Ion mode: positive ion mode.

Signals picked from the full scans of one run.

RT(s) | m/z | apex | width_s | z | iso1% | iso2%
1030 | 149.935 | 1.1e1 | 4 | - | - | -
1030 | 501.376 | 1.0e1 | 4 | - | - | -
1031 | 401.294 | 4.3e1 | 10 | - | - | -
1031 | 577.544 | 3.9e1 | 10 | - | - | -
1031 | 587.535 | 3.3e1 | 7 | - | - | -
1031 | 706.520 | 2.5e1 | 4 | - | - | -
1031 | 760.562 | 1.7e1 | 6 | - | - | -
1031 | 736.551 | 4.4e1 | 8 | 1 | 69 | -
1031 | 399.316 | 3.6e1 | 10 | - | - | -
1031 | 626.559 | 2.2e1 | 3 | - | - | -
1031 | 731.477 | 1.8e1 | 7 | - | - | -
1032 | 560.523 | 3.4e1 | 5 | - | - | -
1032 | 704.705 | 3.2e1 | 3 | - | - | -
1032 | 547.502 | 2.7e1 | 8 | - | - | -
1032 | 506.467 | 2.3e1 | 4 | - | - | -
1033 | 574.537 | 4.1e1 | 8 | - | - | -
1033 | 534.509 | 3.9e1 | 8 | - | - | -
1033 | 535.500 | 2.9e1 | 9 | - | - | -
1033 | 597.628 | 2.6e1 | 8 | - | - | -
1033 | 584.616 | 2.3e1 | 4 | - | - | -
1033 | 627.560 | 2.3e1 | 7 | - | - | -
1033 | 714.700 | 1.8e1 | 5 | - | - | -
1033 | 693.702 | 1.8e1 | 5 | - | - | -
1033 | 442.310 | 1.7e1 | 9 | - | - | -
1033 | 547.393 | 1.2e1 | 9 | - | - | -
1033 | 124.089 | 1.0e1 | 5 | - | - | -
1033 | 537.518 | 3.7e1 | 6 | - | - | -
1033 | 959.589 | 3.4e1 | 8 | - | - | -
1033 | 722.535 | 3.1e1 | 3 | - | - | -
1033 | 421.346 | 2.8e1 | 4 | - | - | -
1033 | 498.508 | 2.8e1 | 11 | - | - | -
1033 | 557.469 | 2.6e1 | 5 | - | - | -
1033 | 452.407 | 2.3e1 | 6 | - | - | -
1033 | 613.531 | 2.0e1 | 5 | - | - | -
1033 | 129.988 | 1.8e1 | 5 | - | - | -
1034 | 554.570 | 5.0e1 | 3 | - | - | -
1034 | 621.626 | 4.0e1 | 7 | - | - | -
1034 | 545.477 | 2.5e1 | 5 | - | - | -
1034 | 625.649 | 2.2e1 | 8 | - | - | -
1034 | 511.503 | 1.6e1 | 5 | - | - | -
1034 | 701.696 | 1.6e1 | 8 | - | - | -
1034 | 562.533 | 4.5e1 | 8 | - | - | -
1034 | 510.506 | 4.2e1 | 13 | - | - | -
1034 | 570.478 | 3.4e1 | 6 | - | - | -
1034 | 702.706 | 2.3e1 | 6 | - | - | -
1034 | 497.470 | 1.7e1 | 3 | - | - | -
1035 | 630.602 | 4.8e1 | 29 | - | - | -
1035 | 684.213 | 4.4e1 | 5 | - | - | -
1035 | 443.336 | 4.4e1 | 20 | - | - | -
1035 | 595.597 | 4.4e1 | 6 | - | - | -
1035 | 553.560 | 3.3e1 | 12 | - | - | -
1035 | 570.470 | 3.2e1 | 5 | - | - | -
1035 | 429.316 | 2.7e1 | 14 | - | - | -
1035 | 391.287 | 2.1e1 | 3 | - | - | -
1035 | 667.590 | 1.7e1 | 6 | - | - | -
1035 | 400.321 | 1.2e1 | 7 | - | - | -
1035 | 758.756 | 1.2e1 | 4 | - | - | -
1035 | 182.194 | 5.0e1 | 19 | - | - | -
1035 | 357.266 | 4.5e1 | 11 | - | - | -
1035 | 638.653 | 4.4e1 | 11 | - | - | -
1035 | 633.622 | 4.2e1 | 3 | - | - | -
1035 | 586.528 | 3.4e1 | 9 | - | - | -
1035 | 549.519 | 3.2e1 | 5 | - | - | -
1035 | 583.605 | 2.7e1 | 8 | - | - | -
1035 | 494.470 | 2.7e1 | 10 | - | - | -
1035 | 686.211 | 2.7e1 | 7 | - | - | -
1035 | 705.520 | 2.3e1 | 6 | - | - | -
1035 | 682.634 | 2.2e1 | 8 | - | - | -
1035 | 673.628 | 2.2e1 | 6 | - | - | -
1035 | 654.607 | 2.1e1 | 5 | - | - | -
1035 | 226.962 | 1.2e1 | 3 | - | - | -
1035 | 414.273 | 1.2e1 | 7 | - | - | -
1036 | 698.221 | 4.5e1 | 4 | 1 | 64 | -
1036 | 526.540 | 4.3e1 | 11 | - | - | -
1036 | 313.240 | 3.1e1 | 38 | - | - | -
1036 | 614.568 | 3.1e1 | 6 | - | - | -
1036 | 494.481 | 2.8e1 | 7 | - | - | -
1036 | 675.669 | 2.2e1 | 9 | - | - | -
1036 | 533.478 | 2.1e1 | 6 | - | - | -
1036 | 541.563 | 2.0e1 | 6 | - | - | -
1036 | 575.414 | 1.9e1 | 4 | - | - | -
1036 | 465.411 | 1.2e1 | 7 | - | - | -
1036 | 602.561 | 4.0e1 | 4 | - | - | -
1036 | 496.479 | 3.7e1 | 4 | - | - | -
1036 | 647.638 | 3.0e1 | 9 | - | - | -
1036 | 700.232 | 2.8e1 | 4 | - | - | -
1036 | 707.506 | 2.6e1 | 6 | - | - | -
1036 | 687.646 | 2.2e1 | 5 | - | - | -
1036 | 544.485 | 2.2e1 | 4 | - | - | -
1037 | 664.673 | 4.7e1 | 12 | - | - | -
1037 | 678.693 | 4.2e1 | 22 | - | - | -
1037 | 619.607 | 3.3e1 | 7 | - | - | -
1037 | 526.435 | 2.7e1 | 10 | - | - | -
1037 | 752.521 | 2.4e1 | 5 | - | - | -
1037 | 687.677 | 2.1e1 | 4 | - | - | -
1037 | 674.653 | 4.2e1 | 18 | - | - | -
1037 | 685.218 | 3.7e1 | 8 | - | - | -
1037 | 419.319 | 3.3e1 | 6 | - | - | -
1037 | 599.529 | 2.7e1 | 5 | - | - | -
1037 | 700.220 | 2.5e1 | 5 | - | - | -
1037 | 718.732 | 2.4e1 | 3 | - | - | -
1037 | 543.465 | 1.9e1 | 7 | - | - | -
1037 | 215.130 | 1.2e1 | 7 | - | - | -
1038 | 540.552 | 4.8e1 | 5 | - | - | -
1038 | 658.629 | 4.2e1 | 19 | - | - | -
1038 | 577.541 | 4.1e1 | 4 | - | - | -
1038 | 605.582 | 3.8e1 | 10 | - | - | -
1038 | 546.503 | 3.3e1 | 7 | - | - | -
1038 | 663.652 | 3.2e1 | 6 | - | - | -
1038 | 591.566 | 3.2e1 | 7 | - | - | -
1038 | 510.494 | 3.0e1 | 6 | - | - | -
1038 | 692.709 | 2.8e1 | 8 | - | - | -
1038 | 704.699 | 2.6e1 | 5 | - | - | -
1038 | 645.612 | 2.4e1 | 3 | - | - | -
1038 | 714.589 | 2.1e1 | 6 | - | - | -
1038 | 720.551 | 2.0e1 | 3 | - | - | -
1038 | 677.678 | 1.9e1 | 10 | - | - | -
1038 | 513.523 | 1.6e1 | 4 | - | - | -
1038 | 527.429 | 1.6e1 | 6 | - | - | -
1038 | 467.430 | 1.6e1 | 7 | - | - | -
1038 | 522.504 | 3.7e1 | 11 | - | - | -
1038 | 698.231 | 3.6e1 | 3 | - | - | -
1038 | 584.505 | 2.5e1 | 6 | - | - | -
1038 | 540.448 | 2.3e1 | 5 | - | - | -
1038 | 149.938 | 1.5e1 | 17 | - | - | -
1038 | 491.425 | 1.3e1 | 5 | - | - | -
1039 | 561.513 | 3.7e1 | 4 | - | - | -
1039 | 508.483 | 2.7e1 | 10 | - | - | -
1039 | 406.334 | 2.5e1 | 5 | - | - | -
1039 | 583.483 | 2.2e1 | 4 | - | - | -
1039 | 261.137 | 1.6e1 | 8 | - | - | -
1039 | 492.454 | 1.6e1 | 8 | - | - | -
1039 | 457.345 | 1.5e1 | 3 | - | - | -
1039 | 686.458 | 4.8e1 | 6 | - | - | -
1039 | 539.540 | 3.0e1 | 8 | - | - | -
1039 | 265.968 | 2.8e1 | 11 | - | - | -
1039 | 529.448 | 1.8e1 | 4 | - | - | -
1039 | 717.565 | 1.5e1 | 3 | - | - | -
1039 | 703.551 | 1.2e1 | 6 | - | - | -
1040 | 551.535 | 3.8e1 | 9 | - | - | -
1040 | 526.531 | 3.8e1 | 5 | - | - | -
1040 | 702.695 | 2.8e1 | 3 | - | - | -
1040 | 692.696 | 2.5e1 | 6 | - | - | -
1040 | 629.570 | 2.3e1 | 4 | - | - | -
1040 | 619.454 | 2.3e1 | 6 | - | - | -
1040 | 226.959 | 1.9e1 | 3 | - | - | -
1040 | 699.235 | 1.4e1 | 4 | - | - | -
1040 | 616.583 | 5.1e1 | 22 | - | - | -
1040 | 775.547 | 4.7e1 | 6 | 1 | 76 | -
1040 | 672.651 | 3.7e1 | 10 | - | - | -
1040 | 607.602 | 3.6e1 | 5 | - | - | -
1040 | 615.563 | 3.1e1 | 5 | - | - | -
1040 | 695.514 | 2.8e1 | 8 | - | - | -
1040 | 480.455 | 2.4e1 | 4 | - | - | -
1040 | 103.962 | 2.2e1 | 6 | - | - | -
1040 | 438.396 | 1.9e1 | 7 | - | - | -
1040 | 511.508 | 1.9e1 | 4 | - | - | -
1040 | 537.398 | 1.7e1 | 4 | - | - | -
1040 | 734.750 | 1.3e1 | 3 | - | - | -
1041 | 602.573 | 5.0e1 | 12 | - | - | -
1041 | 487.376 | 3.8e1 | 9 | - | - | -
1041 | 591.575 | 3.7e1 | 6 | - | - | -
1041 | 385.300 | 3.1e1 | 15 | - | - | -
1041 | 690.682 | 2.8e1 | 3 | - | - | -
1041 | 570.601 | 2.7e1 | 5 | - | - | -
1041 | 656.611 | 2.3e1 | 3 | - | - | -
1041 | 452.410 | 1.8e1 | 4 | - | - | -
1041 | 664.688 | 3.8e1 | 3 | - | - | -
1041 | 642.602 | 3.1e1 | 5 | - | - | -
1041 | 725.674 | 1.3e1 | 7 | - | - | -
1041 | 105.958 | 1.3e1 | 14 | - | - | -
1041 | 124.092 | 1.1e1 | 9 | - | - | -
1042 | 399.319 | 3.5e1 | 4 | - | - | -
1042 | 649.654 | 3.1e1 | 18 | - | - | -
1042 | 680.680 | 3.0e1 | 5 | - | - | -
1042 | 585.504 | 2.9e1 | 6 | - | - | -
1042 | 508.491 | 2.9e1 | 6 | - | - | -
1042 | 525.514 | 2.4e1 | 6 | - | - | -
1042 | 341.272 | 2.0e1 | 16 | - | - | -
1042 | 694.500 | 3.8e1 | 3 | - | - | -
1042 | 587.522 | 3.3e1 | 4 | - | - | -
1042 | 573.504 | 3.1e1 | 9 | - | - | -
1042 | 532.479 | 2.7e1 | 12 | - | - | -
1042 | 533.484 | 2.4e1 | 8 | - | - | -
1042 | 730.720 | 2.2e1 | 11 | - | - | -
1042 | 394.345 | 1.7e1 | 7 | - | - | -
1042 | 498.518 | 1.7e1 | 4 | - | - | -
1042 | 540.436 | 1.5e1 | 5 | - | - | -
1042 | 497.487 | 1.5e1 | 5 | - | - | -
1042 | 173.085 | 1.1e1 | 3 | - | - | -
1043 | 534.505 | 3.5e1 | 5 | - | - | -
1043 | 567.583 | 3.1e1 | 4 | - | - | -
1043 | 625.639 | 3.0e1 | 6 | - | - | -
1043 | 645.619 | 2.7e1 | 4 | - | - | -
1043 | 675.659 | 2.6e1 | 4 | - | - | -
1043 | 706.728 | 2.3e1 | 6 | - | - | -
1043 | 555.576 | 2.1e1 | 6 | - | - | -
1043 | 638.659 | 4.5e1 | 4 | - | - | -
1043 | 652.670 | 4.4e1 | 7 | - | - | -
1043 | 611.645 | 3.2e1 | 6 | - | - | -
